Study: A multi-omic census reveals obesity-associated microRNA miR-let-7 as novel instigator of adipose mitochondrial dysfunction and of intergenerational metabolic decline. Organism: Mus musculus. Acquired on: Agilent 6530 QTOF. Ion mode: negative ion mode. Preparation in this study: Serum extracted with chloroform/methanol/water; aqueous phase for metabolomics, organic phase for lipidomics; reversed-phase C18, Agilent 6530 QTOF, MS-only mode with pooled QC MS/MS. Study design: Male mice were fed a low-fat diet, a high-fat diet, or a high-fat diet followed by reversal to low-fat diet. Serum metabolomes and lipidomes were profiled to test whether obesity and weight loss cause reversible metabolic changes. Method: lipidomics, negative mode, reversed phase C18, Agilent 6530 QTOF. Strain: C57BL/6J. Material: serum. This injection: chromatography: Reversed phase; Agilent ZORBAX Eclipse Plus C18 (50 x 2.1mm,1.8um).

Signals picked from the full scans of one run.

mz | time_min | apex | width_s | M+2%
219.011 | 5.95 | 1.2e3 | 6 | -
918.623 | 5.96 | 2.2e3 | 8 | -
195.086 | 5.97 | 1.7e3 | 9 | -
456.998 | 5.97 | 1.4e3 | 31 | -
419.241 | 5.97 | 1.2e3 | 15 | -
269.094 | 5.98 | 2.1e3 | 30 | -
309.180 | 5.98 | 1.7e3 | 41 | -
778.617 | 5.98 | 1.7e3 | 6 | -
319.233 | 5.98 | 1.3e3 | 14 | -
988.556 | 5.98 | 1.2e3 | 8 | -
906.550 | 5.99 | 1.6e3 | 6 | -
772.624 | 6.00 | 2.0e3 | 7 | -
221.010 | 6.00 | 1.2e3 | 6 | -
984.601 | 6.00 | 1.1e3 | 6 | -
197.052 | 6.00 | 2.6e3 | 71 | -
902.598 | 6.00 | 2.0e3 | 11 | -
976.621 | 6.00 | 1.8e3 | 16 | -
155.004 | 6.01 | 1.8e3 | 18 | -
925.658 | 6.01 | 1.5e3 | 16 | -
369.302 | 6.02 | 2.9e3 | 8 | -
760.530 | 6.02 | 1.7e3 | 15 | -
381.300 | 6.02 | 1.6e3 | 8 | -
353.212 | 6.02 | 1.5e3 | 18 | -
577.449 | 6.02 | 1.4e3 | 10 | -
352.216 | 6.03 | 2.5e3 | 78 | -
770.608 | 6.03 | 1.9e3 | 8 | -
225.013 | 6.03 | 1.7e3 | 3 | -
903.600 | 6.03 | 1.1e3 | 7 | -
930.552 | 6.04 | 2.8e3 | 6 | -
291.201 | 6.04 | 2.8e3 | 52 | -
1012.555 | 6.04 | 2.2e3 | 7 | -
774.560 | 6.04 | 1.7e3 | 17 | -
531.365 | 6.04 | 1.2e3 | 14 | -
431.181 | 6.04 | 1.1e3 | 12 | -
873.608 | 6.05 | 2.3e3 | 3 | -
637.471 | 6.05 | 2.0e3 | 6 | -
642.568 | 6.05 | 1.7e3 | 8 | -
319.235 | 6.05 | 1.3e3 | 19 | -
773.563 | 6.05 | 2.0e3 | 6 | -
421.160 | 6.05 | 1.5e3 | 14 | -
359.004 | 6.05 | 1.3e3 | 3 | -
1094.557 | 6.05 | 1.2e3 | 3 | -
1035.632 | 6.06 | 2.2e3 | 9 | -
297.090 | 6.06 | 1.2e3 | 17 | -
1110.616 | 6.06 | 1.1e3 | 8 | -
309.182 | 6.07 | 1.7e3 | 10 | -
769.560 | 6.07 | 1.7e3 | 7 | -
203.030 | 6.07 | 1.2e3 | 4 | -
798.637 | 6.07 | 1.1e3 | 8 | -
450.366 | 6.07 | 1.1e3 | 18 | -
393.377 | 6.08 | 1.6e3 | 11 | -
1028.608 | 6.08 | 1.5e3 | 9 | -
582.546 | 6.08 | 1.2e3 | 7 | -
1116.629 | 6.09 | 1.7e3 | 9 | -
401.139 | 6.09 | 1.4e3 | 15 | -
430.159 | 6.10 | 1.6e3 | 58 | -
798.643 | 6.10 | 1.2e3 | 5 | -
365.270 | 6.10 | 1.2e3 | 5 | -
202.038 | 6.10 | 1.2e3 | 5 | -
1198.630 | 6.10 | 1.1e3 | 6 | -
762.541 | 6.10 | 1.1e3 | 16 | -
283.039 | 6.11 | 1.9e3 | 16 | -
482.154 | 6.11 | 1.2e3 | 19 | -
288.019 | 6.12 | 1.7e3 | 11 | -
840.634 | 6.12 | 1.1e3 | 4 | -
419.241 | 6.13 | 1.0e3 | 7 | -
489.282 | 6.14 | 2.6e3 | 97 | -
253.035 | 6.14 | 2.1e3 | 26 | -
702.544 | 6.14 | 1.7e3 | 8 | -
294.181 | 6.14 | 1.4e3 | 27 | -
138.023 | 6.14 | 1.4e3 | 37 | -
134.049 | 6.14 | 1.4e3 | 33 | -
353.213 | 6.14 | 1.4e3 | 9 | -
217.166 | 6.14 | 1.1e3 | 7 | -
940.628 | 6.15 | 1.4e3 | 10 | -
219.008 | 6.15 | 1.2e3 | 25 | -
217.125 | 6.15 | 2.0e3 | 6 | -
335.037 | 6.15 | 1.9e3 | 28 | -
849.614 | 6.15 | 1.9e3 | 3 | -
288.022 | 6.15 | 1.8e3 | 2 | -
321.006 | 6.15 | 1.3e3 | 27 | -
793.561 | 6.16 | 1.3e3 | 10 | -
822.591 | 6.16 | 1.3e3 | 3 | -
212.100 | 6.16 | 1.2e3 | 8 | -
388.033 | 6.17 | 2.0e3 | 20 | -
195.088 | 6.17 | 1.8e3 | 10 | -
563.463 | 6.17 | 1.7e3 | 6 | -
595.541 | 6.17 | 1.5e3 | 9 | -
900.601 | 6.17 | 1.3e3 | 11 | -
876.615 | 6.18 | 1.9e3 | 9 | -
335.222 | 6.18 | 1.5e3 | 11 | -
363.254 | 6.18 | 1.5e3 | 17 | -
822.580 | 6.19 | 1.6e3 | 5 | -
225.010 | 6.19 | 2.3e3 | 23 | -
1086.613 | 6.19 | 1.4e3 | 10 | -
1169.618 | 6.19 | 1.2e3 | 9 | -
1004.610 | 6.20 | 1.6e3 | 10 | -
1174.633 | 6.20 | 1.5e3 | 11 | -
906.625 | 6.20 | 1.5e3 | 9 | -
877.619 | 6.20 | 1.1e3 | 10 | -
1092.630 | 6.21 | 2.6e3 | 9 | 32
340.128 | 6.21 | 1.9e3 | 61 | -
171.100 | 6.21 | 1.9e3 | 4 | -
772.588 | 6.21 | 1.6e3 | 11 | -
828.648 | 6.21 | 1.3e3 | 10 | -
223.143 | 6.22 | 2.0e3 | 6 | -
288.016 | 6.22 | 1.7e3 | 5 | -
667.513 | 6.22 | 1.2e3 | 15 | -
447.037 | 6.22 | 1.1e3 | 20 | -
365.035 | 6.22 | 1.1e3 | 24 | -
1168.617 | 6.23 | 1.6e3 | 9 | -
466.312 | 6.23 | 1.3e3 | 56 | -
475.213 | 6.24 | 1.5e3 | 58 | -
241.219 | 6.24 | 1.4e3 | 54 | -
415.306 | 6.24 | 1.2e3 | 7 | -
951.676 | 6.24 | 2.6e3 | 9 | -
580.399 | 6.24 | 1.2e3 | 43 | -
952.661 | 6.25 | 2.2e3 | 7 | -
374.997 | 6.25 | 1.8e3 | 20 | -
171.136 | 6.25 | 1.5e3 | 25 | -
830.629 | 6.26 | 1.8e3 | 11 | -
1033.679 | 6.26 | 1.2e3 | 9 | -
880.640 | 6.27 | 1.1e3 | 15 | -
878.628 | 6.28 | 2.2e3 | 10 | -
217.127 | 6.28 | 2.0e3 | 4 | -
769.560 | 6.28 | 1.3e3 | 11 | -
449.005 | 6.28 | 1.1e3 | 12 | -
233.033 | 6.29 | 1.4e3 | 31 | -
415.309 | 6.29 | 1.5e3 | 57 | -
463.377 | 6.29 | 1.4e3 | 18 | -
983.012 | 6.29 | 1.3e3 | 32 | -
160.064 | 6.30 | 1.1e3 | 26 | -
831.655 | 6.31 | 2.3e3 | 8 | -
790.594 | 6.31 | 2.2e3 | 7 | 67
756.620 | 6.31 | 1.3e3 | 9 | -
195.089 | 6.32 | 1.6e3 | 12 | -
464.017 | 6.32 | 1.3e3 | 51 | -
297.086 | 6.32 | 1.2e3 | 59 | -
563.450 | 6.32 | 1.2e3 | 7 | -
341.114 | 6.33 | 2.9e3 | 44 | -
824.639 | 6.33 | 1.3e3 | 5 | -
247.173 | 6.34 | 1.4e3 | 8 | -
808.548 | 6.35 | 2.0e3 | 7 | -
359.000 | 6.35 | 1.7e3 | 61 | -
212.103 | 6.35 | 1.1e3 | 12 | -
792.569 | 6.36 | 1.5e3 | 6 | -
1085.721 | 6.36 | 1.5e3 | 6 | -
284.271 | 6.36 | 1.3e3 | 29 | -
939.665 | 6.37 | 1.1e3 | 13 | -
481.428 | 6.38 | 2.0e3 | 15 | -
1020.554 | 6.38 | 2.0e3 | 8 | -
938.556 | 6.39 | 2.3e3 | 7 | -
785.008 | 6.39 | 1.1e3 | 20 | -
843.646 | 6.39 | 2.5e3 | 6 | -
353.207 | 6.39 | 1.9e3 | 26 | -
113.992 | 6.39 | 1.7e3 | 46 | -
793.563 | 6.39 | 1.3e3 | 3 | -
715.038 | 6.39 | 1.3e3 | 9 | -
1102.556 | 6.39 | 1.3e3 | 8 | -
923.663 | 6.40 | 2.5e3 | 7 | -
288.016 | 6.40 | 1.5e3 | 5 | -
862.630 | 6.40 | 1.3e3 | 6 | -
915.579 | 6.40 | 1.3e3 | 6 | -
997.557 | 6.40 | 1.2e3 | 6 | -
900.664 | 6.40 | 1.2e3 | 19 | -
858.669 | 6.41 | 2.7e3 | 6 | -
155.004 | 6.41 | 1.8e3 | 11 | -
269.249 | 6.41 | 1.4e3 | 51 | -
374.996 | 6.42 | 1.8e3 | 24 | -
810.563 | 6.42 | 1.7e3 | 8 | -
203.036 | 6.43 | 1.3e3 | 4 | -
892.588 | 6.43 | 1.1e3 | 4 | -
449.004 | 6.43 | 1.1e3 | 5 | -
545.457 | 6.44 | 2.6e3 | 7 | -
914.557 | 6.44 | 2.1e3 | 7 | -
996.557 | 6.44 | 1.6e3 | 8 | -
819.606 | 6.44 | 1.6e3 | 13 | -
423.144 | 6.44 | 1.5e3 | 25 | -
930.643 | 6.44 | 1.1e3 | 9 | -
852.633 | 6.44 | 1.4e3 | 10 | -
531.446 | 6.44 | 1.3e3 | 6 | -
1104.578 | 6.44 | 1.1e3 | 6 | -
1022.565 | 6.45 | 1.9e3 | 6 | -
203.032 | 6.45 | 1.4e3 | 5 | -
652.591 | 6.45 | 1.1e3 | 8 | -
998.566 | 6.46 | 1.3e3 | 9 | -
940.588 | 6.47 | 2.0e3 | 8 | -
1022.574 | 6.47 | 1.8e3 | 9 | -
626.571 | 6.47 | 1.5e3 | 14 | -
916.573 | 6.47 | 1.5e3 | 7 | -
600.514 | 6.48 | 1.4e3 | 6 | -
325.186 | 6.48 | 1.3e3 | 26 | -
397.229 | 6.48 | 1.2e3 | 25 | -
800.563 | 6.48 | 1.7e3 | 8 | -
269.091 | 6.48 | 1.6e3 | 7 | -
422.136 | 6.49 | 2.7e3 | 41 | -
954.643 | 6.49 | 2.3e3 | 16 | -
311.171 | 6.49 | 1.4e3 | 22 | -
667.598 | 6.49 | 1.3e3 | 11 | -
1036.640 | 6.49 | 1.1e3 | 18 | -
529.462 | 6.50 | 2.1e3 | 25 | -
225.013 | 6.50 | 1.8e3 | 4 | -
409.312 | 6.50 | 1.3e3 | 43 | -
321.010 | 6.51 | 1.3e3 | 4 | -
447.035 | 6.51 | 1.1e3 | 9 | -
401.140 | 6.52 | 1.7e3 | 43 | -
203.030 | 6.52 | 1.2e3 | 7 | -
925.673 | 6.53 | 1.5e3 | 15 | -
217.126 | 6.53 | 2.1e3 | 8 | -
956.660 | 6.53 | 1.8e3 | 8 | -
858.667 | 6.53 | 1.7e3 | 6 | -
878.648 | 6.54 | 2.6e3 | 7 | 55
499.174 | 6.54 | 2.2e3 | 93 | -
860.633 | 6.54 | 2.2e3 | 7 | 48
219.011 | 6.54 | 1.3e3 | 5 | -
417.038 | 6.54 | 1.2e3 | 39 | -
924.673 | 6.55 | 2.5e3 | 8 | -
978.645 | 6.55 | 1.2e3 | 9 | -
171.136 | 6.56 | 1.3e3 | 5 | -
280.983 | 6.56 | 1.1e3 | 13 | -
223.183 | 6.56 | 1.1e3 | 5 | -
174.005 | 6.57 | 1.8e3 | 32 | -
802.575 | 6.57 | 1.2e3 | 9 | -
895.637 | 6.57 | 1.2e3 | 4 | -
581.433 | 6.58 | 2.9e3 | 7 | -
1003.661 | 6.58 | 1.1e3 | 7 | -
294.184 | 6.58 | 1.1e3 | 16 | -
1009.681 | 6.59 | 2.1e3 | 8 | -
431.180 | 6.59 | 1.0e3 | 3 | -
921.646 | 6.60 | 2.4e3 | 11 | -
583.436 | 6.60 | 1.2e3 | 8 | -
234.980 | 6.60 | 1.1e3 | 5 | -
449.155 | 6.60 | 1.1e3 | 16 | -
291.202 | 6.61 | 2.3e3 | 78 | -
949.679 | 6.61 | 1.7e3 | 7 | -
134.049 | 6.61 | 1.4e3 | 31 | -
582.438 | 6.61 | 1.2e3 | 6 | -
1010.684 | 6.62 | 1.5e3 | 6 | -
818.597 | 6.62 | 1.4e3 | 9 | -
531.443 | 6.62 | 1.3e3 | 5 | -
1091.682 | 6.62 | 1.3e3 | 8 | -
101.003 | 6.63 | 1.8e3 | 7 | -
219.011 | 6.63 | 1.1e3 | 5 | -
948.675 | 6.63 | 2.7e3 | 7 | -
447.206 | 6.63 | 1.1e3 | 21 | -
482.154 | 6.64 | 1.3e3 | 48 | -
883.650 | 6.64 | 1.3e3 | 10 | -
704.560 | 6.64 | 1.1e3 | 8 | -
926.672 | 6.64 | 1.1e3 | 13 | -
860.669 | 6.65 | 2.2e3 | 4 | -
910.660 | 6.65 | 1.4e3 | 10 | -
101.023 | 6.65 | 1.3e3 | 7 | -
943.681 | 6.65 | 1.3e3 | 6 | -
837.641 | 6.65 | 1.1e3 | 11 | -
375.182 | 6.66 | 1.8e3 | 20 | -
283.037 | 6.66 | 1.8e3 | 29 | -
300.013 | 6.66 | 1.7e3 | 22 | -
970.714 | 6.66 | 1.5e3 | 13 | -
234.979 | 6.66 | 1.1e3 | 42 | -
1118.703 | 6.67 | 1.9e3 | 8 | -
1029.679 | 6.67 | 1.9e3 | 8 | -
1199.701 | 6.67 | 1.8e3 | 10 | -
1111.683 | 6.67 | 1.6e3 | 8 | -
1281.704 | 6.67 | 1.3e3 | 8 | -
915.653 | 6.67 | 1.2e3 | 8 | -
804.613 | 6.67 | 1.2e3 | 9 | -
160.063 | 6.67 | 1.2e3 | 36 | -
155.031 | 6.67 | 1.1e3 | 4 | -
848.649 | 6.68 | 2.6e3 | 10 | 41
797.653 | 6.68 | 2.4e3 | 9 | -
882.645 | 6.68 | 2.0e3 | 9 | -
197.053 | 6.68 | 2.0e3 | 11 | -
914.661 | 6.68 | 1.8e3 | 9 | -
836.636 | 6.68 | 1.8e3 | 8 | -
858.657 | 6.68 | 1.5e3 | 7 | -
1193.686 | 6.68 | 1.4e3 | 7 | -
294.181 | 6.68 | 1.3e3 | 13 | -
365.034 | 6.68 | 1.2e3 | 29 | -
202.034 | 6.68 | 1.1e3 | 6 | -
179.060 | 6.68 | 2.3e3 | 78 | -
388.032 | 6.68 | 1.9e3 | 35 | -
942.683 | 6.68 | 1.7e3 | 7 | -
288.018 | 6.68 | 1.6e3 | 3 | -
719.530 | 6.68 | 1.2e3 | 11 | -
253.035 | 6.69 | 1.7e3 | 18 | -
832.645 | 6.69 | 1.5e3 | 12 | -
221.005 | 6.69 | 1.3e3 | 5 | -
1200.712 | 6.69 | 1.2e3 | 10 | -
1030.691 | 6.69 | 1.1e3 | 9 | -
431.186 | 6.69 | 1.1e3 | 4 | -
626.572 | 6.70 | 1.7e3 | 9 | -
195.087 | 6.70 | 1.5e3 | 7 | -
422.137 | 6.71 | 2.6e3 | 28 | -
335.038 | 6.71 | 1.8e3 | 34 | -
936.673 | 6.71 | 1.3e3 | 9 | -
449.003 | 6.71 | 1.2e3 | 18 | -
884.675 | 6.71 | 1.1e3 | 8 | -
650.573 | 6.72 | 1.4e3 | 7 | -
158.940 | 6.72 | 1.1e3 | 12 | -
198.032 | 6.72 | 1.1e3 | 7 | -
788.560 | 6.73 | 1.1e3 | 8 | -
940.669 | 6.73 | 1.8e3 | 8 | -
203.031 | 6.73 | 1.3e3 | 5 | -
113.074 | 6.74 | 2.6e3 | 23 | -
423.148 | 6.74 | 1.9e3 | 6 | -
886.692 | 6.74 | 1.6e3 | 8 | -
968.700 | 6.74 | 1.5e3 | 8 | -
862.652 | 6.75 | 2.2e3 | 7 | 54
908.656 | 6.75 | 2.1e3 | 6 | -
417.039 | 6.75 | 1.3e3 | 13 | -
889.675 | 6.75 | 1.2e3 | 10 | -
454.121 | 6.77 | 1.4e3 | 49 | -
403.124 | 6.77 | 1.1e3 | 24 | -
670.599 | 6.77 | 2.4e3 | 7 | -
181.073 | 6.77 | 1.9e3 | 8 | -
195.087 | 6.77 | 1.5e3 | 5 | -
610.578 | 6.77 | 1.2e3 | 10 | -
212.104 | 6.77 | 1.1e3 | 7 | -
666.603 | 6.78 | 2.0e3 | 10 | -
138.023 | 6.78 | 1.6e3 | 37 | -
724.571 | 6.78 | 1.2e3 | 8 | -
423.143 | 6.79 | 1.4e3 | 7 | -
280.984 | 6.79 | 1.2e3 | 12 | -
378.103 | 6.80 | 1.2e3 | 7 | -
695.542 | 6.81 | 1.6e3 | 4 | -
812.582 | 6.81 | 1.3e3 | 8 | -
640.584 | 6.81 | 1.0e3 | 17 | -
101.007 | 6.82 | 2.2e3 | 8 | -
219.007 | 6.82 | 1.6e3 | 15 | -
300.014 | 6.82 | 1.8e3 | 15 | -
223.145 | 6.82 | 1.7e3 | 11 | -
477.395 | 6.82 | 1.4e3 | 13 | -
240.099 | 6.82 | 1.1e3 | 20 | -
421.160 | 6.83 | 2.6e3 | 99 | -
155.005 | 6.83 | 1.9e3 | 18 | -
197.966 | 6.83 | 1.6e3 | 17 | -
447.037 | 6.83 | 1.2e3 | 29 | -
444.987 | 6.83 | 1.2e3 | 24 | -
284.270 | 6.83 | 1.1e3 | 16 | -
875.660 | 6.84 | 2.0e3 | 11 | -
253.036 | 6.84 | 1.5e3 | 7 | -
321.011 | 6.84 | 1.2e3 | 4 | -
403.014 | 6.84 | 1.1e3 | 5 | -
790.577 | 6.84 | 1.1e3 | 6 | -
695.537 | 6.85 | 2.6e3 | 9 | -
676.587 | 6.85 | 1.5e3 | 7 | -
225.010 | 6.86 | 1.7e3 | 4 | -
415.306 | 6.86 | 1.5e3 | 4 | -
118.971 | 6.86 | 1.3e3 | 3 | -
856.678 | 6.86 | 1.2e3 | 10 | -
195.083 | 6.87 | 1.2e3 | 4 | -
485.008 | 6.87 | 1.2e3 | 27 | -
448.999 | 6.87 | 1.2e3 | 7 | -
623.575 | 6.87 | 1.6e3 | 8 | -
130.947 | 6.87 | 1.3e3 | 19 | -
382.016 | 6.87 | 1.2e3 | 50 | -
174.005 | 6.88 | 2.0e3 | 167 | -
179.059 | 6.88 | 1.8e3 | 13 | -
696.538 | 6.88 | 1.5e3 | 3 | -
118.976 | 6.88 | 1.1e3 | 5 | -
321.006 | 6.89 | 1.5e3 | 25 | -
221.003 | 6.89 | 1.4e3 | 9 | -
779.581 | 6.90 | 1.8e3 | 10 | -
375.183 | 6.90 | 1.2e3 | 24 | -
444.983 | 6.90 | 1.2e3 | 5 | -
580.398 | 6.92 | 2.5e3 | 17 | -
195.087 | 6.92 | 1.4e3 | 5 | -
311.172 | 6.92 | 1.3e3 | 19 | -
101.005 | 6.93 | 2.1e3 | 28 | -
340.132 | 6.94 | 1.2e3 | 4 | -
875.681 | 6.95 | 1.4e3 | 6 | -
181.075 | 6.95 | 1.3e3 | 6 | -
862.618 | 6.95 | 1.1e3 | 2 | -
223.143 | 6.96 | 1.9e3 | 5 | -
941.690 | 6.96 | 1.7e3 | 8 | -
858.662 | 6.96 | 1.3e3 | 11 | -
906.667 | 6.97 | 1.4e3 | 9 | -
227.204 | 6.97 | 1.3e3 | 19 | -
910.658 | 6.97 | 1.2e3 | 9 | -
983.010 | 6.97 | 1.1e3 | 19 | -
581.395 | 6.97 | 1.3e3 | 18 | -
1173.758 | 6.98 | 2.8e3 | 7 | -
850.653 | 6.98 | 1.3e3 | 8 | -
283.037 | 6.99 | 1.7e3 | 8 | -
865.655 | 6.99 | 1.6e3 | 7 | -
233.033 | 6.99 | 1.5e3 | 43 | -
841.636 | 6.99 | 1.3e3 | 8 | -
873.023 | 6.99 | 1.2e3 | 19 | -
882.663 | 7.01 | 1.4e3 | 13 | -
930.708 | 7.01 | 1.4e3 | 8 | -
885.691 | 7.01 | 1.1e3 | 12 | -
277.189 | 7.03 | 1.6e3 | 5 | -
927.678 | 7.03 | 1.2e3 | 15 | -
221.002 | 7.04 | 1.7e3 | 4 | -
983.016 | 7.04 | 1.1e3 | 5 | -
282.253 | 7.05 | 1.5e3 | 3 | -
936.675 | 7.05 | 1.5e3 | 8 | -
867.652 | 7.05 | 1.3e3 | 9 | -
848.649 | 7.06 | 2.0e3 | 7 | -
812.665 | 7.06 | 1.8e3 | 7 | -
